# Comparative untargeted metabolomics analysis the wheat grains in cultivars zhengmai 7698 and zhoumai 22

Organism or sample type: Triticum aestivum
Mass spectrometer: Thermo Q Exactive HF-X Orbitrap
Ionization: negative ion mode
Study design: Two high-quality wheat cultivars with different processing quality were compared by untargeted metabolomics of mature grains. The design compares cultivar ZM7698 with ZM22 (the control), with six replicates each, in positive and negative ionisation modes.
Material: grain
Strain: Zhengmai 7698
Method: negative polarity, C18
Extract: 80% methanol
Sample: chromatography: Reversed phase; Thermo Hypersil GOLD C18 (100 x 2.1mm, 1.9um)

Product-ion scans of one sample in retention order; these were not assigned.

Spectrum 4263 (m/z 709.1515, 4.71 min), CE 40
50.4269 9
62.3951 18
65.3272 10
87.6655 10
91.5545 10
142.2320 11
149.2856 9
180.2530 10
215.3853 100
278.6093 11
301.0095 22
455.5359 9
595.3942 9

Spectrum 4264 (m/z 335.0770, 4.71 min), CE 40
71.0129 13
114.9507 13
125.0249 52
151.0250 100
165.0203 19
177.0206 35
198.9384 21
216.8954 19
216.9216 92
267.0775 74
272.9246 14
300.9851 37

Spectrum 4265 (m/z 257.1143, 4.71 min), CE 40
81.8957 5
122.9698 7
124.0406 16
125.0358 15
138.9638 28
145.1535 6
154.9610 8
166.9588 30
167.0451 24
181.0529 5
182.9537 47
210.9490 100
214.0742 16
216.8990 15
216.9382 5
228.9594 28
253.0168 5
257.1168 28

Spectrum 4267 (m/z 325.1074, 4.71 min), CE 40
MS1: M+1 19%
59.0130 3
79.9568 4
88.0070 3
106.9806 4
114.9922 3
124.0064 25
151.0258 4
178.0185 3
195.0435 15
223.0418 10
253.9775 3
267.0755 3
301.0020 5
309.9221 3
325.1075 100

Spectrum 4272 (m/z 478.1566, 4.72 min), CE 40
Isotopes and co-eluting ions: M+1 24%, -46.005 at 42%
59.0132 16
215.8506 100
215.8774 67
300.9752 31
301.0107 29
317.7522 16
323.1028 26
409.4680 16
427.1367 16

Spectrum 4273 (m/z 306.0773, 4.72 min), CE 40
76.0743 1
128.0351 2
143.0467 3
144.0168 1
144.0445 100
300.9933 4
306.0794 2

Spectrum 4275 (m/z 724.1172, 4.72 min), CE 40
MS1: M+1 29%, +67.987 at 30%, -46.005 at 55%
69.9891 36
172.0521 35
213.2213 39
300.9954 100
528.4932 39
711.1804 36

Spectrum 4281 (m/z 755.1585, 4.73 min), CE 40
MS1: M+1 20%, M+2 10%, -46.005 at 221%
210.1663 16
300.9614 26
301.0044 100
361.8298 15
708.8292 21
708.9515 30

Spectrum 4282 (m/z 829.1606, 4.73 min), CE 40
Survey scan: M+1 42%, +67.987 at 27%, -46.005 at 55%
154.1588 32
266.9394 28
300.9921 100
439.0911 26
551.5833 25
758.3865 28

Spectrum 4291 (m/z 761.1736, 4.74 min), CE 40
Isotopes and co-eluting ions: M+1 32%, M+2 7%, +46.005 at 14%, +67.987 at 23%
62.4063 13
78.7587 7
79.2373 7
90.5817 7
214.6823 100
300.9748 20
738.9380 8

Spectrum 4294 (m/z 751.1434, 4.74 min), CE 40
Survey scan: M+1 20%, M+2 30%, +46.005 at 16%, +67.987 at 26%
63.0697 11
66.0969 11
107.8767 12
299.1360 11
300.9916 100
416.3666 13
709.1691 15
709.2831 16

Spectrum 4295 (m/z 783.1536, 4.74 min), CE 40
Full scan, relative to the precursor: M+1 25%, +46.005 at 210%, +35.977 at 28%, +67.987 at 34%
86.0025 6
214.0704 100
214.0959 10
235.7921 8
300.9940 28
397.4861 8
422.9406 7
479.8454 7

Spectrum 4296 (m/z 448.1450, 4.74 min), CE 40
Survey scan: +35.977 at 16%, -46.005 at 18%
122.0250 100
176.1562 28
274.2115 31
301.0043 57
380.1590 56
399.4793 30
402.1404 47
418.3627 28

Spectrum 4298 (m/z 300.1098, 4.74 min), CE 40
92.0499 76
96.9592 36
136.0401 66
138.0567 38
148.0401 50
215.9436 67
215.9830 93
231.9338 51
300.1140 100

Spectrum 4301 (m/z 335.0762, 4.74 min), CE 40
113.8679 8
125.0247 29
129.8826 8
142.1189 9
151.0252 100
165.0205 14
177.0201 21
198.9368 9
267.0724 76
300.9845 66

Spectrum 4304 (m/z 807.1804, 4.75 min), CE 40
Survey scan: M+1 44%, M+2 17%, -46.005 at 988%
105.0838 7
213.7579 100
301.0030 23
468.7137 6

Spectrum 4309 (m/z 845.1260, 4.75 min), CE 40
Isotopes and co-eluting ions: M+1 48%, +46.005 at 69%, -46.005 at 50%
87.0840 22
300.8722 24
300.9917 100
330.2260 24
626.0170 27
719.6177 23

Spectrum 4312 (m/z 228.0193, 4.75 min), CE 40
63.9285 10
75.8832 9
79.9221 13
91.1260 12
148.0264 23
159.9812 13
171.0868 11
228.0226 100

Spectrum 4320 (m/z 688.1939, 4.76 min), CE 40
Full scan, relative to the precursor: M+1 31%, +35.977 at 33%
61.9871 100
65.9986 11
110.9064 12
300.9723 26
301.0222 18
429.8782 14
447.9959 13

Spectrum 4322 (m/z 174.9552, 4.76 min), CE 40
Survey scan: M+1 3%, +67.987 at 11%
85.0646 1
113.0596 3
115.0389 2
118.9651 31
131.0703 3
146.9602 100
146.9878 1
157.0495 1
160.9763 2
174.9553 15

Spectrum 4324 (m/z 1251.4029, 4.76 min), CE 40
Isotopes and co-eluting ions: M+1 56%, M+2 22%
89.0229 7
101.0232 14
125.0218 11
179.0548 18
281.9362 6
300.9632 25
301.0068 56
333.2763 6
364.1025 8
625.2000 100
713.2504 23
786.9092 7
957.7889 8

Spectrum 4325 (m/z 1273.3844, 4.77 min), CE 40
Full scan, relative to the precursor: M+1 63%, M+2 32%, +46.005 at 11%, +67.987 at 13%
98.1362 3
113.0232 4
123.0067 4
125.0226 6
141.0161 6
147.8287 3
153.0154 13
165.0167 6
215.7892 7
215.8155 25
243.0487 25
300.9944 10
647.1813 100

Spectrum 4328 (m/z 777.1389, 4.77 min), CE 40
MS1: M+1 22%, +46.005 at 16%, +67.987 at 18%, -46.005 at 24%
63.8906 17
69.0495 16
249.1357 16
290.6830 19
299.9766 16
301.0005 100
420.1555 19
671.3858 16
709.5696 29

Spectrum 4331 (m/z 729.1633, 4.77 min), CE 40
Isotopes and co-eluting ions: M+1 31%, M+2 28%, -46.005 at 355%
101.0525 24
156.9722 27
300.9913 100
301.0491 25
544.9223 29

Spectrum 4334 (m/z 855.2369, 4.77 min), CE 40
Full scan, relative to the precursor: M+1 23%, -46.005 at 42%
67.9881 11
162.9709 10
168.2175 11
215.8000 100
215.8252 19
290.1419 12
300.9945 40
374.8797 11
614.0115 11
800.0665 13

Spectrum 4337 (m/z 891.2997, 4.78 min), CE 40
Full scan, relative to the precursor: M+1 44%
117.9204 11
237.0846 11
300.9904 100
579.0410 13
606.2302 12
647.5468 12
661.8855 13
690.7528 12
710.0101 31
710.1434 12
769.6487 14

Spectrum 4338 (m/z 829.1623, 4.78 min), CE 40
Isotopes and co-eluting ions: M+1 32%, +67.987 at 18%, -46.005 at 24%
79.0385 20
89.9086 24
130.8803 21
300.9737 100
301.0157 54
491.3022 26
710.2561 48

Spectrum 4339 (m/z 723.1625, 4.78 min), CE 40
59.9112 12
71.0128 18
78.9586 46
96.9590 100
96.9685 89
117.9930 13
169.0357 12
300.9902 99
502.9454 14
542.2559 14
680.1956 16
710.1943 25

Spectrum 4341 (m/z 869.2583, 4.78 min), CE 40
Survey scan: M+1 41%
88.9395 16
301.0031 100
657.5683 16
710.1048 34

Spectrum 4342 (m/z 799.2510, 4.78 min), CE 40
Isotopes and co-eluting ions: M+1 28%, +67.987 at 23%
152.1638 35
173.0479 37
300.9547 61
301.0096 100
652.5466 33
695.1994 34
710.0507 35

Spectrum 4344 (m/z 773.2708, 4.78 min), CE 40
64.0688 23
225.2701 20
300.9679 91
301.0123 100
709.9037 52

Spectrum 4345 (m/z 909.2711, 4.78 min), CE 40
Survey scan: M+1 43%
300.9933 100
461.1634 12
585.7974 12
659.0692 14
694.4556 11
709.7270 35
738.8321 12
773.1937 12

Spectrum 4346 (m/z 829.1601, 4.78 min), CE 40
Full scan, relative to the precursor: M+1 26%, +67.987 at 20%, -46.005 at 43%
60.0591 22
91.9383 18
132.1611 17
181.9578 22
190.9736 18
213.7536 100
299.0592 20
300.9745 61
329.1956 20
702.0502 21

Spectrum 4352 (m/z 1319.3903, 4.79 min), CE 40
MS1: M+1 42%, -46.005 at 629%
158.9192 35
164.1944 33
169.8717 30
209.2641 28
300.9939 100
372.3401 32

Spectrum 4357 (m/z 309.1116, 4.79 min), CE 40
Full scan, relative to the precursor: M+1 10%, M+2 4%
58.0285 2
59.0127 6
63.9612 1
64.9692 2
70.0286 1
71.0128 3
71.0490 9
85.0283 1
87.0552 3
89.0233 3
99.0439 3
101.0231 2
108.0111 1
113.0236 2
115.0500 1
116.0704 2
119.0338 2
129.0546 3
143.0280 1
146.0813 72
147.0651 1
217.1190 19
243.1339 1
245.1503 2
300.9614 1
301.0023 3
309.1137 100

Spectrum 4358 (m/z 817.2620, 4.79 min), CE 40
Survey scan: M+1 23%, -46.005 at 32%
300.9994 100
678.7920 20
710.3964 22
710.5080 21
775.9534 18

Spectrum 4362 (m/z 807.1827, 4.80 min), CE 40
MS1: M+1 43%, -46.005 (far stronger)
106.0094 24
130.8874 25
156.8119 24
170.0076 26
300.9842 100

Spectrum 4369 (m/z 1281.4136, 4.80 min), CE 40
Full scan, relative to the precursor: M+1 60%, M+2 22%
211.9880 12
300.9927 100
625.1915 15
646.5726 12
655.2083 21
709.3030 36
1199.0361 15

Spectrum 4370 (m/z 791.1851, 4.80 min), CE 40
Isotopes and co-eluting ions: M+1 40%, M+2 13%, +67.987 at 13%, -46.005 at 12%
59.9070 17
101.1065 16
258.0636 17
264.9649 18
300.9770 100
301.0192 27
388.1855 16
709.3546 35

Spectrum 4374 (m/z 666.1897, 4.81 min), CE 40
115.9730 7
134.0247 17
213.8650 24
213.8911 100
300.9843 32
425.2300 7
513.7518 9
566.9510 8

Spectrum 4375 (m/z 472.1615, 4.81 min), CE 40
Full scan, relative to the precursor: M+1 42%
71.0132 20
128.0359 36
160.0412 43
213.7555 18
213.7868 26
213.8230 21
213.8562 100
213.8972 91
300.1138 31
300.9862 67
404.1645 33

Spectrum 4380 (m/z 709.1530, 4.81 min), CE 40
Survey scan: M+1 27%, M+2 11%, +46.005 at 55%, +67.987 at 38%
50.9425 25
159.0311 27
300.9681 85
301.0109 100
608.8878 35
663.1580 82
671.8677 27

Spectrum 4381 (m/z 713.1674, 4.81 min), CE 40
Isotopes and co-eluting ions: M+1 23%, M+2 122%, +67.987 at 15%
115.0264 25
213.0660 26
300.9705 100
301.0132 89
709.3237 44

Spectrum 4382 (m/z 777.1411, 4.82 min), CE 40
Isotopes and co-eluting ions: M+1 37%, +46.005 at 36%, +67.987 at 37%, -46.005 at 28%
300.9738 100
301.0122 90
354.9724 45
641.0617 43

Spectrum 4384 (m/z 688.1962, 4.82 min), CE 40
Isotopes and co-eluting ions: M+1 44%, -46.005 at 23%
61.9876 32
62.6672 26
77.1721 9
300.9817 100
301.0225 11
314.6305 9

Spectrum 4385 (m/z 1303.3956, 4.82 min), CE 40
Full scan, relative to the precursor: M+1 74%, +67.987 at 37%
146.1763 39
300.9899 100
547.9149 36
677.1902 94
1136.6740 46

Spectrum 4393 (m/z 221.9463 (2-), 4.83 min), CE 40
51.6673 12
62.5006 22
62.5037 23
63.7171 12
70.9637 11
73.9302 12
87.9245 26
91.3428 12
103.9191 69
119.0502 25
132.9591 29
177.9580 16
300.9885 100
301.8049 13
395.6559 15

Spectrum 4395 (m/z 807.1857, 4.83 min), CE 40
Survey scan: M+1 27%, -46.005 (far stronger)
79.0557 38
89.0453 29
89.9460 39
301.0049 100
785.7239 37

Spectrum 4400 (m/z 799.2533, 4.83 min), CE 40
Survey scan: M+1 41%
300.9941 100
315.7234 27
318.1183 23
703.6752 38
777.9493 27

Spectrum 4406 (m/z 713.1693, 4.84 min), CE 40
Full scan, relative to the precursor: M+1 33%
88.9283 23
240.2369 26
300.9712 100
301.0146 80
343.7636 26
379.2435 25
652.1895 27
710.2245 59

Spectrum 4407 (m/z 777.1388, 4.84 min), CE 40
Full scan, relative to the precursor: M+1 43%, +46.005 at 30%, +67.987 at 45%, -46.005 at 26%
55.0121 55
60.0147 61
66.9467 65
122.8439 64
300.9819 100
